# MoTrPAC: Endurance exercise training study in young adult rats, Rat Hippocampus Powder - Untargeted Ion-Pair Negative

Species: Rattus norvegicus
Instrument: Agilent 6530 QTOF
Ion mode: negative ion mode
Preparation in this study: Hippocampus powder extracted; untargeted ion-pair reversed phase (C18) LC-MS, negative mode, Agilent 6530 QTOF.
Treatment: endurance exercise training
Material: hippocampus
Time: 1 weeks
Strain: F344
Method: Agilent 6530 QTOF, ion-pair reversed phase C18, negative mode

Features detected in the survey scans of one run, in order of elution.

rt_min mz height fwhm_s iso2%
9.28 931.133 2.3e3 4 -
9.28 322.044 1.9e3 6 -
9.28 953.117 1.6e3 4 -
9.28 404.152 1.2e3 5 -
9.29 717.125 2.7e3 4 -
9.29 720.099 2.2e3 6 -
9.29 982.185 2.1e3 7 -
9.29 714.086 1.6e3 4 -
9.29 859.070 1.6e3 5 -
9.31 837.088 4.8e3 4 -
9.31 711.030 4.4e3 4 -
9.31 798.065 3.4e3 4 -
9.31 815.105 3.1e3 4 -
9.31 820.045 2.2e3 4 -
9.31 805.077 1.5e3 4 -
9.31 756.987 1.2e3 4 -
9.33 672.006 4.8e3 4 -
9.33 603.003 1.5e3 5 -
9.33 934.094 1.4e3 8 -
9.33 951.134 1.3e3 6 -
9.33 648.035 1.3e3 4 -
9.34 1175.065 4.6e3 8 -
9.34 133.015 3.4e3 4 -
9.34 1197.049 2.0e3 6 -
9.34 912.113 1.8e3 10 -
9.34 1191.033 1.4e3 5 -
9.36 1054.018 2.2e3 4 -
9.36 1177.197 1.5e3 9 -
9.38 981.084 3.8e3 9 -
9.38 778.047 3.0e3 7 -
9.38 823.080 2.1e3 6 -
9.38 664.973 1.9e3 7 -
9.38 800.030 1.2e3 9 -
9.39 1010.077 1.2e3 5 -
9.41 1197.114 1.1e3 6 -
9.43 994.116 2.3e3 7 -
9.43 130.051 1.5e3 14 -
9.43 643.116 1.2e3 8 -
9.43 837.043 1.2e3 6 -
9.44 819.073 4.0e3 8 -
9.44 580.057 3.0e3 9 -
9.44 785.062 2.8e3 6 -
9.44 1016.098 2.2e3 8 -
9.44 614.126 1.7e3 4 -
9.46 931.162 3.7e3 5 20
9.46 742.115 3.0e3 5 -
9.46 1044.092 1.6e3 10 -
9.46 975.117 1.6e3 10 -
9.46 841.057 1.3e3 9 -
9.46 1038.080 1.3e3 13 -
9.46 732.069 1.2e3 8 -
9.46 997.094 1.2e3 5 -
9.46 890.134 1.1e3 6 -
9.48 1095.043 3.7e3 14 -
9.48 953.132 2.0e3 12 -
9.49 521.106 4.2e3 11 -
9.49 284.089 1.2e3 5 -
9.51 499.129 3.2e3 6 -
9.51 387.043 3.0e3 11 -
9.51 718.140 1.7e3 6 -
9.51 88.041 1.3e3 16 -
9.51 696.160 1.2e3 5 -
9.53 688.059 2.0e3 5 -
9.53 435.119 1.9e3 8 -
9.53 543.085 1.7e3 11 -
9.53 937.150 1.6e3 6 -
9.53 633.126 1.6e3 12 -
9.53 759.114 1.5e3 9 -
9.53 740.118 1.4e3 8 -
9.53 505.062 1.3e3 9 -
9.53 1096.050 1.3e3 12 -
9.53 998.100 1.3e3 8 -
9.53 929.052 1.2e3 6 -
9.53 915.170 1.1e3 5 -
9.54 1004.117 5.1e3 6 -
9.54 1022.096 4.9e3 4 -
9.54 1028.107 4.3e3 6 -
9.54 984.142 4.3e3 6 -
9.54 1000.112 4.2e3 6 -
9.54 612.064 1.8e3 7 -
9.54 710.042 1.8e3 5 -
9.54 1020.089 1.7e3 4 -
9.54 976.116 1.5e3 7 70
9.54 686.123 1.4e3 8 -
9.54 843.036 1.3e3 4 -
9.54 507.141 1.2e3 5 -
9.54 602.039 1.1e3 5 -
9.54 907.073 1.1e3 5 -
9.56 415.035 3.5e3 8 -
9.56 1177.156 2.9e3 5 25
9.56 1026.101 2.0e3 6 -
9.56 409.020 1.2e3 6 -
9.58 415.037 3.1e3 8 -
9.58 653.079 2.9e3 4 -
9.58 673.053 2.0e3 5 -
9.58 610.057 1.7e3 7 -
9.58 450.031 1.2e3 8 -
9.59 478.032 1.8e3 5 -
9.59 675.059 1.7e3 5 -
9.59 273.965 1.3e3 6 -
9.59 415.095 1.2e3 5 -
9.61 1169.128 3.0e3 4 -
9.61 1147.145 2.7e3 5 -
9.61 974.106 2.3e3 6 -
9.61 799.062 1.7e3 6 -
9.63 961.083 1.8e3 5 -
9.63 392.114 1.5e3 5 -
9.63 927.106 1.5e3 5 -
9.63 1191.113 1.4e3 6 -
9.63 771.066 1.2e3 4 -
9.64 1183.080 4.7e3 5 -
9.64 856.070 3.5e3 6 -
9.64 1106.072 3.2e3 4 -
9.64 662.049 2.1e3 7 -
9.64 1177.068 1.9e3 5 -
9.64 1155.086 1.9e3 5 -
9.64 547.001 1.4e3 6 -
9.64 928.107 1.4e3 6 -
9.64 1170.215 1.2e3 6 -
9.66 788.067 5.2e3 5 -
9.66 834.088 4.7e3 6 -
9.66 382.101 4.5e3 7 -
9.66 1084.090 3.9e3 5 -
9.66 810.050 3.2e3 6 -
9.66 878.051 2.3e3 6 -
9.66 682.128 1.7e3 16 -
9.66 687.049 1.7e3 6 -
9.66 905.127 1.6e3 7 -
9.66 832.032 1.3e3 5 -
9.68 665.065 5.0e3 6 -
9.68 1067.033 2.7e3 6 -
9.68 639.046 1.6e3 7 -
9.68 659.007 1.3e3 6 -
9.68 963.149 1.2e3 8 -
9.68 275.018 1.2e3 5 -
9.69 207.014 4.7e3 6 -
9.69 718.040 4.5e3 5 -
9.69 968.044 2.4e3 5 -
9.69 672.021 2.1e3 6 -
9.69 135.030 2.0e3 7 -
9.69 740.023 1.7e3 4 -
9.69 990.028 1.4e3 5 -
9.69 661.028 1.3e3 6 -
9.69 694.006 1.1e3 6 -
9.71 463.999 4.3e3 7 -
9.71 962.067 3.8e3 6 -
9.71 526.996 2.8e3 8 -
9.71 138.971 1.5e3 6 -
9.73 504.078 3.8e3 7 -
9.73 184.986 2.2e3 8 -
9.73 889.984 2.1e3 6 -
9.73 160.043 1.9e3 6 -
9.73 806.999 1.8e3 5 -
9.73 950.990 1.8e3 7 -
9.73 548.976 1.4e3 7 -
9.74 628.010 4.0e3 4 -
9.74 678.097 3.0e3 6 -
9.74 649.992 2.4e3 4 -
9.74 146.966 1.8e3 12 -
9.74 1093.019 1.7e3 4 -
9.74 370.980 1.3e3 4 -
9.74 487.973 1.3e3 7 -
9.74 424.975 1.2e3 6 -
9.74 588.988 1.2e3 6 -
9.76 59.015 2.0e3 12 -
9.78 928.061 2.6e3 4 -
9.78 282.953 2.3e3 4 -
9.78 1146.065 1.8e3 5 -
9.78 561.966 1.6e3 6 -
9.79 507.141 4.5e3 5 -
9.79 959.984 3.1e3 5 -
9.79 539.985 2.9e3 5 -
9.79 827.044 2.3e3 6 -
9.79 306.076 1.5e3 9 -
9.79 694.127 1.3e3 15 -
9.79 659.934 1.2e3 4 -
9.79 137.037 1.2e3 4 -
9.79 708.143 1.2e3 7 -
9.81 605.106 3.0e3 6 12
9.81 940.000 2.7e3 4 -
9.81 1051.949 2.6e3 5 -
9.81 938.002 2.0e3 5 -
9.81 369.276 2.0e3 5 -
9.81 1062.019 1.8e3 7 -
9.81 996.010 1.8e3 5 -
9.83 1107.140 5.1e3 5 -
9.83 96.961 4.3e3 8 -
9.83 882.034 3.8e3 4 -
9.83 904.014 3.0e3 4 -
9.83 1129.120 2.4e3 4 27
9.83 1068.115 1.7e3 6 -
9.83 850.108 1.4e3 4 -
9.84 696.142 3.5e3 8 -
9.84 1104.046 2.5e3 6 -
9.84 771.077 1.8e3 5 -
9.84 1180.030 1.7e3 5 -
9.84 1102.078 1.4e3 4 -
9.84 1168.029 1.3e3 4 -
9.86 798.934 3.4e3 4 -
9.86 1147.043 1.8e3 9 -
9.86 1045.139 1.8e3 6 -
9.86 820.916 1.5e3 5 -
9.86 662.103 1.2e3 4 -
9.88 1062.945 4.7e3 7 -
9.88 885.967 3.0e3 7 -
9.88 722.949 3.0e3 8 -
9.88 641.204 2.9e3 6 -
9.88 436.957 2.8e3 6 -
9.88 1135.110 1.8e3 8 -
9.88 1169.097 1.7e3 8 -
9.88 1042.060 1.6e3 6 -
9.88 907.952 1.3e3 6 -
9.88 1084.927 1.1e3 8 -
9.89 1018.982 5.0e3 5 -
9.89 523.991 4.0e3 8 -
9.89 782.016 3.5e3 9 -
9.89 1143.972 2.2e3 6 -
9.89 1122.016 1.6e3 8 -
9.89 685.005 1.6e3 6 -
9.89 545.975 1.4e3 11 -
9.89 973.004 1.2e3 7 -
9.91 720.011 3.1e3 7 -
9.91 912.075 3.0e3 7 -
9.91 542.069 1.5e3 7 -
9.91 1169.023 1.5e3 8 -
9.91 739.007 1.5e3 6 -
9.91 810.985 1.4e3 9 -
9.91 1171.975 1.4e3 9 -
9.91 360.971 1.3e3 9 -
9.91 1158.927 1.2e3 5 -
9.91 594.062 1.2e3 8 -
9.93 772.039 3.3e3 6 -
9.93 441.042 3.0e3 6 -
9.93 807.046 2.9e3 7 -
9.93 1136.024 1.9e3 6 -
9.93 826.038 1.9e3 7 -
9.93 905.961 1.8e3 6 -
9.93 1160.524 1.5e3 5 -
9.94 708.996 4.0e3 6 -
9.94 868.069 3.4e3 6 -
9.94 869.049 2.8e3 11 -
9.94 803.970 2.5e3 6 -
9.94 369.000 2.3e3 5 -
9.94 1070.976 1.5e3 4 -
9.94 831.964 1.3e3 9 -
9.94 999.228 1.3e3 7 -
9.94 348.087 1.1e3 6 -
9.96 530.007 3.7e3 7 -
9.96 1158.007 2.9e3 6 -
9.96 532.982 2.4e3 16 -
9.96 773.082 1.6e3 10 -
9.96 1021.087 1.5e3 8 -
9.96 1179.991 1.4e3 6 -
9.96 612.012 1.4e3 10 -
9.96 1022.954 1.4e3 4 -
9.96 525.947 1.2e3 9 -
9.96 893.899 1.1e3 6 -
9.98 693.001 4.7e3 5 -
9.98 1109.985 4.2e3 5 -
9.98 1088.002 3.8e3 5 -
9.98 1120.027 3.3e3 5 -
9.98 918.998 2.6e3 6 -
9.98 1142.010 2.3e3 6 -
9.98 682.956 1.9e3 6 -
9.98 1131.969 1.6e3 7 -
9.98 980.931 1.5e3 5 -
9.98 730.978 1.2e3 9 -
9.99 769.990 4.0e3 6 -
9.99 1197.019 3.4e3 6 -
9.99 802.017 2.4e3 6 -
9.99 818.011 2.3e3 7 -
9.99 674.987 1.9e3 6 -
9.99 1111.018 1.9e3 5 -
9.99 891.007 1.6e3 6 -
9.99 791.974 1.5e3 5 -
9.99 655.999 1.5e3 7 -
9.99 552.996 1.5e3 8 -
9.99 642.962 1.4e3 4 -
9.99 1102.016 1.2e3 4 -
9.99 1002.008 1.2e3 7 -
10.01 662.013 4.3e3 5 -
10.01 670.962 1.8e3 8 -
10.01 513.004 1.7e3 6 -
10.01 673.969 1.4e3 10 -
10.03 405.028 5.2e3 6 -
10.03 353.005 1.2e3 4 -
10.04 674.084 1.8e3 9 -
10.04 683.993 1.5e3 8 -
10.04 683.216 1.3e3 8 -
10.06 720.143 1.9e3 10 -
10.08 662.157 2.2e3 6 -
10.08 493.107 1.5e3 4 -
10.13 611.145 2.6e3 25 -
10.13 803.839 1.5e3 10 -
10.18 360.973 1.3e3 7 -
10.19 700.968 4.8e3 6 -
10.19 722.948 2.7e3 6 -
10.19 338.989 1.8e3 10 -
10.19 744.930 1.7e3 7 -
10.19 744.127 1.7e3 6 -
10.19 390.115 1.5e3 7 -
10.19 766.108 1.5e3 8 -
10.19 572.200 1.2e3 8 -
10.21 404.131 4.3e3 7 -
10.21 1040.962 1.9e3 5 -
10.21 426.113 1.8e3 7 -
10.21 1062.943 1.3e3 8 -
10.21 711.003 1.3e3 6 -
10.23 689.025 1.6e3 6 -
10.23 845.986 1.6e3 7 -
10.23 867.966 1.5e3 9 -
10.23 455.100 1.1e3 7 -
10.24 889.948 1.2e3 8 -
10.24 612.946 1.2e3 10 -
10.26 740.188 4.1e3 7 25
10.26 527.971 3.1e3 14 -
10.26 726.173 1.5e3 7 -
10.26 761.581 1.5e3 24 -
10.26 346.055 1.3e3 29 -
10.28 422.087 5.0e3 6 -
10.28 217.065 4.9e3 5 -
10.28 302.043 3.3e3 7 -
10.28 435.138 3.0e3 6 -
10.28 299.069 2.1e3 5 -
10.28 457.120 1.9e3 4 -
10.28 444.069 1.7e3 8 -
10.28 381.071 1.3e3 6 -
10.29 387.024 1.5e3 10 -
10.31 61.989 5.0e3 20 -
10.31 909.378 2.9e3 7 -
10.36 495.021 2.0e3 8 -
10.36 572.218 2.0e3 6 -
10.38 752.096 4.1e3 7 -
10.38 1043.158 2.8e3 10 -
10.38 774.074 2.3e3 4 -
10.38 717.084 2.3e3 5 -
10.38 429.051 1.5e3 7 -
10.38 1013.114 1.2e3 8 -
10.38 1122.126 1.2e3 6 -
10.38 511.054 1.1e3 8 -
10.39 403.009 5.1e3 9 -
10.39 410.042 4.7e3 7 -
10.39 695.102 4.5e3 8 -
10.39 848.055 4.1e3 7 -
10.39 650.146 3.9e3 7 -
10.39 1056.184 3.5e3 7 22
10.39 730.112 3.2e3 7 -
10.39 963.194 3.1e3 5 -
10.39 1015.161 2.7e3 7 -
10.39 665.064 2.4e3 8 -
10.39 643.078 2.4e3 6 -
10.39 637.123 2.3e3 5 -
10.39 1196.107 2.0e3 6 22
10.39 407.068 1.9e3 6 -
10.39 689.087 1.8e3 6 -
10.39 432.025 1.8e3 5 -
10.39 768.089 1.5e3 6 -
10.39 998.202 1.5e3 6 -
10.39 1094.158 1.3e3 7 -
10.39 862.372 1.2e3 7 -
10.39 771.097 1.2e3 8 -
10.39 985.177 1.1e3 6 -
10.41 667.107 5.1e3 6 -
10.41 289.068 4.7e3 5 -
10.41 941.212 4.6e3 5 -
10.41 1078.166 4.6e3 7 21
10.41 1158.132 4.3e3 6 17
10.41 96.010 4.2e3 5 -
10.41 949.211 3.7e3 5 18
10.41 1075.185 3.7e3 5 -
10.41 727.131 3.6e3 6 -
10.41 749.114 3.5e3 6 -
10.41 68.329 3.4e3 6 -
10.41 991.135 3.4e3 6 -
10.41 128.036 3.4e3 6 -
10.41 1174.127 3.1e3 7 -
10.41 933.247 3.0e3 5 -
10.41 976.218 2.1e3 6 -
10.41 1097.169 1.9e3 5 27
10.41 182.046 1.9e3 5 -
10.41 1166.461 1.7e3 5 -
10.41 95.351 1.7e3 6 -
10.41 70.079 1.7e3 8 -
10.41 840.389 1.5e3 5 -
10.41 68.495 1.3e3 6 -
10.41 423.042 1.3e3 6 -
10.41 798.341 1.3e3 5 -
10.41 95.638 1.1e3 4 -
10.43 68.162 4.8e3 6 -
10.43 68.245 4.8e3 6 -
10.43 146.046 3.4e3 5 -
10.43 68.079 3.3e3 6 -
10.43 1180.115 2.6e3 6 -
10.43 1188.441 2.4e3 5 34
10.43 68.412 2.4e3 7 -
10.43 95.159 1.8e3 6 -
10.43 95.255 1.6e3 6 -
10.43 1037.140 1.4e3 3 -
10.43 95.542 1.3e3 5 -
10.43 226.036 1.2e3 6 -
